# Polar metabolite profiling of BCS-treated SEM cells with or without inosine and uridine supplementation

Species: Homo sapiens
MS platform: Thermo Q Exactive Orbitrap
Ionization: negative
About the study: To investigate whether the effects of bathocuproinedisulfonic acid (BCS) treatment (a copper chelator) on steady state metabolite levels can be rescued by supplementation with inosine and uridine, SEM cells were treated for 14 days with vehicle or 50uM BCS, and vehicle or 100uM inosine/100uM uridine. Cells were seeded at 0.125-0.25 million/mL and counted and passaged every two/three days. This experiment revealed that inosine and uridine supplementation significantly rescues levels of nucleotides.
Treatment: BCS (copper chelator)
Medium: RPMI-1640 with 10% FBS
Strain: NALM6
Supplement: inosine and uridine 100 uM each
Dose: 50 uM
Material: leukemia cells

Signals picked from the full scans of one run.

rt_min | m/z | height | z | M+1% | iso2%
5.05 | 154.059 | 8.6e5 | - | - | -
5.05 | 306.842 | 6.5e5 | - | - | -
5.05 | 138.943 | 5.7e5 | - | - | -
5.09 | 262.983 | 1.6e6 | - | - | -
5.09 | 148.045 | 1.2e6 | - | - | -
5.09 | 173.027 | 7.6e5 | - | - | -
5.09 | 156.002 | 7.2e5 | - | - | -
5.11 | 258.999 | 1.3e6 | - | - | -
5.11 | 76.748 | 5.4e5 | - | - | -
5.14 | 257.951 | 1.2e6 | - | - | -
5.16 | 258.008 | 1.7e6 | - | - | -
5.16 | 152.986 | 1.6e6 | - | - | -
5.16 | 394.908 | 1.4e6 | - | - | -
5.16 | 138.981 | 1.2e6 | - | - | -
5.16 | 233.977 | 9.1e5 | - | - | -
5.16 | 394.875 | 8.7e5 | - | - | -
5.16 | 154.996 | 8.2e5 | - | - | -
5.18 | 148.995 | 8.0e5 | - | - | -
5.18 | 146.008 | 5.1e5 | - | - | -
5.20 | 707.143 | 7.5e5 | - | - | -
5.22 | 395.941 | 1.2e6 | - | - | -
5.24 | 257.955 | 1.5e6 | - | - | -
5.24 | 153.990 | 1.2e6 | - | - | -
5.24 | 261.989 | 9.2e5 | - | - | -
5.26 | 395.995 | 1.7e6 | - | - | -
5.26 | 791.016 | 1.6e6 | - | - | -
5.28 | 258.096 | 1.7e6 | - | - | -
5.28 | 306.971 | 1.4e6 | - | - | -
5.28 | 154.998 | 9.3e5 | - | - | -
5.30 | 410.959 | 7.3e5 | - | - | -
5.30 | 164.019 | 7.0e5 | - | - | -
5.32 | 394.763 | 1.9e6 | - | - | -
5.32 | 380.985 | 6.3e5 | - | - | -
5.34 | 159.031 | 9.7e5 | - | - | -
5.35 | 595.982 | 9.4e5 | - | - | -
5.35 | 233.977 | 4.9e5 | - | - | -
5.37 | 94.996 | 1.1e6 | - | - | -
5.37 | 399.960 | 6.2e5 | - | - | -
5.37 | 156.997 | 4.9e5 | - | - | -
5.39 | 88.107 | 1.1e6 | - | - | -
5.39 | 226.019 | 4.7e5 | - | - | -
5.39 | 426.953 | 4.2e5 | - | - | -
5.41 | 154.964 | 1.6e6 | - | - | -
5.43 | 260.969 | 4.3e5 | - | - | -
5.43 | 269.039 | 4.1e5 | - | - | -
5.45 | 372.958 | 5.4e5 | - | - | -
5.45 | 395.060 | 4.7e5 | - | - | -
5.45 | 75.009 | 2.9e5 | - | - | -
5.47 | 141.021 | 1.4e6 | - | - | -
5.47 | 94.996 | 9.3e5 | - | - | -
5.47 | 378.970 | 8.8e5 | - | - | -
5.47 | 815.923 | 4.0e5 | - | - | -
5.49 | 416.947 | 1.7e6 | - | - | -
5.49 | 168.047 | 4.1e5 | - | - | -
5.53 | 102.020 | 1.1e6 | - | - | -
5.53 | 277.990 | 7.4e5 | - | - | -
5.53 | 395.029 | 4.2e5 | - | - | -
5.53 | 123.010 | 4.2e5 | - | - | -
5.55 | 377.053 | 1.0e6 | - | - | -
5.55 | 395.182 | 1.0e6 | - | - | -
5.55 | 106.997 | 9.7e5 | - | - | -
5.55 | 169.989 | 5.1e5 | - | - | -
5.55 | 834.904 | 4.3e5 | - | - | -
5.55 | 199.991 | 3.2e5 | - | - | -
5.57 | 395.989 | 1.0e6 | - | - | -
5.57 | 276.016 | 6.1e5 | - | - | -
5.57 | 76.748 | 2.8e5 | - | - | -
5.59 | 394.923 | 1.4e6 | - | - | -
5.62 | 288.041 | 1.7e6 | - | - | -
5.62 | 88.988 | 4.8e5 | - | - | -
5.62 | 394.892 | 4.4e5 | - | - | -
5.62 | 91.029 | 3.3e5 | - | - | -
5.64 | 83.014 | 1.4e6 | - | - | -
5.64 | 106.997 | 9.4e5 | - | - | -
5.64 | 311.168 | 9.1e5 | - | - | -
5.64 | 339.200 | 6.8e5 | - | - | -
5.64 | 141.021 | 6.3e5 | - | - | -
5.64 | 257.872 | 5.2e5 | - | - | -
5.64 | 641.944 | 4.0e5 | - | - | -
5.64 | 228.994 | 3.9e5 | - | - | -
5.64 | 396.181 | 3.9e5 | - | - | -
5.64 | 348.028 | 3.6e5 | - | - | -
5.64 | 596.976 | 3.2e5 | - | - | -
5.66 | 721.160 | 7.9e5 | 1 | 53 | -
5.66 | 281.051 | 6.0e5 | - | - | -
5.66 | 124.989 | 5.7e5 | - | - | -
5.66 | 229.016 | 4.4e5 | - | - | -
5.66 | 395.761 | 3.6e5 | - | - | -
5.66 | 292.965 | 3.0e5 | - | - | -
5.68 | 307.048 | 9.2e5 | - | - | -
5.68 | 383.047 | 6.8e5 | - | - | -
5.68 | 187.043 | 5.9e5 | - | - | -
5.68 | 137.106 | 5.5e5 | - | - | -
5.68 | 365.036 | 5.2e5 | - | - | -
5.68 | 115.022 | 2.6e5 | - | - | -
5.70 | 226.997 | 1.1e6 | - | - | -
5.70 | 395.166 | 9.6e5 | - | - | -
5.70 | 394.915 | 9.5e5 | - | - | -
5.70 | 364.052 | 5.7e5 | - | - | -
5.70 | 245.971 | 5.7e5 | - | - | -
5.70 | 100.012 | 4.9e5 | - | - | -
5.70 | 245.015 | 3.8e5 | - | - | -
5.70 | 108.004 | 3.1e5 | - | - | -
5.72 | 154.016 | 1.3e6 | - | - | -
5.72 | 71.014 | 1.3e6 | - | - | -
5.72 | 373.022 | 9.8e5 | - | - | -
5.72 | 593.982 | 9.2e5 | - | - | -
5.72 | 759.973 | 6.5e5 | - | - | -
5.72 | 735.175 | 5.1e5 | - | - | -
5.72 | 612.991 | 3.8e5 | - | - | -
5.72 | 136.042 | 3.1e5 | - | - | -
5.72 | 289.044 | 2.8e5 | - | - | -
5.72 | 197.738 | 2.8e5 | - | - | -
5.72 | 123.988 | 2.7e5 | - | - | -
5.74 | 263.041 | 8.0e5 | - | - | -
5.74 | 112.014 | 4.4e5 | - | - | -
5.74 | 134.008 | 3.2e5 | - | - | -
5.76 | 154.964 | 9.5e5 | - | - | -
5.76 | 408.047 | 9.5e5 | - | - | -
5.76 | 208.986 | 5.1e5 | - | - | -
5.76 | 243.990 | 3.8e5 | - | - | -
5.76 | 198.003 | 3.6e5 | - | - | -
5.78 | 379.978 | 7.6e5 | - | - | -
5.78 | 197.481 | 7.0e5 | - | - | -
5.78 | 395.045 | 6.0e5 | - | - | -
5.78 | 760.969 | 3.9e5 | - | - | -
5.78 | 88.218 | 3.2e5 | - | - | -
5.80 | 258.089 | 3.9e5 | - | - | -
5.82 | 122.087 | 1.1e6 | - | - | -
5.82 | 394.915 | 1.1e6 | - | - | -
5.82 | 106.997 | 5.8e5 | - | - | -
5.82 | 257.999 | 5.0e5 | - | - | -
5.82 | 110.026 | 3.6e5 | - | - | -
5.82 | 112.005 | 2.9e5 | - | - | -
5.82 | 177.980 | 2.8e5 | - | - | -
5.84 | 153.994 | 1.5e6 | - | - | -
5.84 | 394.745 | 5.7e5 | - | - | -
5.84 | 94.996 | 5.0e5 | - | - | -
5.84 | 395.761 | 2.7e5 | - | - | -
5.86 | 813.925 | 1.5e6 | - | - | -
5.86 | 395.172 | 1.5e6 | - | - | -
5.86 | 257.963 | 5.1e5 | - | - | -
5.87 | 394.877 | 4.8e5 | - | - | -
5.87 | 200.998 | 3.1e5 | - | - | -
5.89 | 141.019 | 3.5e5 | - | - | -
5.89 | 425.003 | 2.9e5 | - | - | -
5.91 | 178.993 | 3.5e5 | - | - | -
5.93 | 307.002 | 5.8e5 | - | - | -
5.93 | 605.002 | 4.6e5 | - | - | -
5.95 | 395.022 | 6.9e5 | - | - | -
5.95 | 120.071 | 6.6e5 | - | - | -
5.95 | 197.978 | 3.0e5 | - | - | -
5.95 | 155.990 | 2.3e5 | - | - | -
5.97 | 758.969 | 1.6e6 | - | - | -
5.97 | 394.884 | 7.5e5 | - | - | -
5.97 | 828.896 | 4.8e5 | - | - | -
5.97 | 88.108 | 2.4e5 | - | - | -
5.97 | 269.039 | 2.1e5 | - | - | -
5.99 | 99.242 | 1.9e5 | - | - | -
6.01 | 169.009 | 3.5e5 | - | - | -
6.03 | 87.883 | 1.1e6 | - | - | -
6.03 | 834.904 | 5.4e5 | - | - | -
6.03 | 106.997 | 5.2e5 | - | - | -
6.03 | 245.030 | 4.9e5 | - | - | -
6.03 | 395.052 | 3.6e5 | - | - | -
6.03 | 108.004 | 3.0e5 | - | - | -
6.03 | 148.995 | 2.5e5 | - | - | -
6.03 | 90.327 | 2.0e5 | - | - | -
6.05 | 277.996 | 4.3e5 | - | - | -
6.05 | 169.989 | 2.8e5 | - | - | -
6.05 | 88.218 | 2.3e5 | - | - | -
6.07 | 153.990 | 4.3e5 | - | - | -
6.07 | 201.026 | 3.9e5 | - | - | -
6.07 | 162.003 | 2.7e5 | - | - | -
6.07 | 256.973 | 2.5e5 | - | - | -
6.07 | 78.906 | 1.9e5 | - | - | -
6.09 | 814.920 | 9.1e5 | 1 | 37 | -
6.09 | 94.996 | 3.7e5 | - | - | -
6.09 | 232.986 | 2.1e5 | - | - | -
6.10 | 395.014 | 7.4e5 | - | - | -
6.10 | 154.997 | 3.8e5 | - | - | -
6.10 | 302.052 | 2.4e5 | - | - | -
6.12 | 395.167 | 9.4e5 | - | - | -
6.12 | 126.987 | 1.4e5 | - | - | -
6.14 | 320.063 | 3.8e5 | - | - | -
6.14 | 245.015 | 2.6e5 | - | - | -
6.16 | 395.179 | 9.8e5 | 1 | 28 | -
6.16 | 520.962 | 8.6e5 | - | - | -
6.16 | 518.963 | 5.4e5 | - | - | -
6.16 | 110.026 | 4.3e5 | - | - | -
6.16 | 315.035 | 4.0e5 | - | - | -
6.16 | 158.015 | 3.8e5 | - | - | -
6.16 | 261.042 | 3.2e5 | - | - | -
6.16 | 293.032 | 2.9e5 | - | - | -
6.18 | 159.012 | 1.2e6 | - | - | -
6.18 | 287.041 | 9.5e5 | - | - | -
6.18 | 274.025 | 8.3e5 | 1 | 26 | -
6.18 | 333.046 | 7.1e5 | - | - | -
6.18 | 291.035 | 6.3e5 | - | - | -
6.18 | 247.027 | 6.0e5 | - | - | -
